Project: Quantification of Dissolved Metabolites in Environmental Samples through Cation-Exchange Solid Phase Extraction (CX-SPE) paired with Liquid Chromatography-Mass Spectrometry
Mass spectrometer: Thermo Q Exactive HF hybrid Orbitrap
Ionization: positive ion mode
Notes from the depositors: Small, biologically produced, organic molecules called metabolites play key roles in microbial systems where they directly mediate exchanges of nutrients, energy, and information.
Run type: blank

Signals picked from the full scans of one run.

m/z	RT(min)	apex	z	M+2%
302.196	1.84	2.2e5	-	-
252.207	1.84	1.8e5	-	-
92.037	1.86	2.7e6	-	-
182.154	1.86	1.8e5	-	-
228.196	1.86	1.8e5	-	-
117.091	1.86	1.7e5	-	-
388.254	1.86	1.6e5	1	-
210.170	1.86	1.5e5	-	-
135.102	1.87	1.4e6	1	-
72.045	1.87	1.4e5	-	-
165.112	1.89	2.9e5	-	-
159.113	1.89	2.8e5	-	-
157.134	1.92	2.2e5	-	-
173.060	1.94	4.8e5	1	-
344.228	1.94	2.5e5	1	-
125.036	1.94	1.6e5	-	-
166.086	1.96	7.9e5	1	-
296.046	1.96	7.0e5	-	-
300.202	1.96	3.3e5	1	-
428.276	1.97	2.5e5	1	-
283.175	1.97	1.8e5	-	-
126.092	1.97	1.8e5	-	-
317.128	1.99	6.2e5	1	-
354.099	1.99	3.2e5	-	-
244.986	1.99	2.5e5	-	-
179.128	1.99	1.5e5	-	-
167.107	2.00	1.7e5	-	-
239.149	2.05	1.1e6	1	6
88.076	2.05	4.9e5	-	-
256.176	2.05	3.8e5	1	-
170.118	2.05	2.2e5	-	-
138.091	2.06	2.0e5	-	-
94.066	2.06	1.8e5	-	-
140.107	2.08	3.3e5	-	-
117.103	2.09	2.5e5	-	-
303.112	2.13	1.9e5	-	-
114.092	2.14	1.0e7	1	-
195.123	2.14	2.7e6	1	-
212.149	2.14	2.9e5	-	-
240.181	2.14	2.2e5	1	-
214.050	2.16	1.5e5	1	-
211.144	2.24	5.0e5	-	-
146.060	2.24	4.0e5	-	-
239.139	2.24	2.2e5	-	-
124.076	2.24	1.8e5	-	-
166.086	2.25	7.2e5	1	-
140.034	2.25	7.2e5	-	-
110.060	2.25	5.6e5	1	-
196.154	2.25	3.8e5	-	-
122.024	2.25	2.5e5	-	-
421.093	2.25	1.6e5	1	-
100.076	2.27	3.4e6	1	-
124.087	2.27	2.9e6	1	2
151.097	2.27	2.2e6	1	-
174.055	2.27	2.1e6	1	-
125.082	2.27	1.0e6	1	9
168.123	2.27	7.9e5	-	-
152.071	2.27	5.0e5	-	-
138.055	2.27	4.6e5	-	-
74.061	2.27	3.5e5	-	-
228.123	2.27	3.2e5	-	-
88.040	2.27	3.0e5	-	-
135.097	2.27	2.6e5	1	-
89.060	2.27	2.6e5	-	-
82.066	2.27	2.4e5	-	-
199.108	2.27	2.4e5	-	-
197.129	2.27	2.4e5	-	-
130.086	2.27	2.0e5	-	-
150.076	2.27	1.8e5	-	-
192.096	2.27	1.7e5	-	-
187.108	2.27	1.6e5	-	-
186.113	2.27	1.5e5	-	-
98.072	2.28	4.8e5	-	-
87.092	2.28	4.0e5	-	-
110.072	2.28	2.8e5	-	-
170.118	2.28	2.8e5	-	-
188.128	2.28	1.9e5	-	-
171.113	2.31	2.1e6	-	-
109.076	2.33	2.1e5	-	-
225.207	2.33	1.8e5	-	-
90.092	2.35	6.2e5	-	-
125.071	2.35	2.5e5	-	-
60.058	2.35	2.5e5	-	-
213.094	2.35	1.4e5	-	-
445.165	2.41	7.7e5	1	-
75.056	2.42	3.2e5	-	-
172.076	2.52	7.4e5	1	-
118.086	2.52	1.9e5	-	-
96.045	2.55	6.6e5	1	-
382.130	2.59	2.0e5	1	-
72.081	2.64	2.8e5	-	-
109.076	2.72	1.8e5	-	-
309.041	2.74	2.4e6	-	-
128.954	2.74	1.5e5	-	-
147.055	2.81	2.2e5	1	-
124.039	2.85	3.1e5	-	-
91.030	2.85	2.9e5	-	-
258.087	2.85	2.3e5	-	-
678.997	2.85	1.6e5	-	-
233.915	2.86	1.9e6	1	86
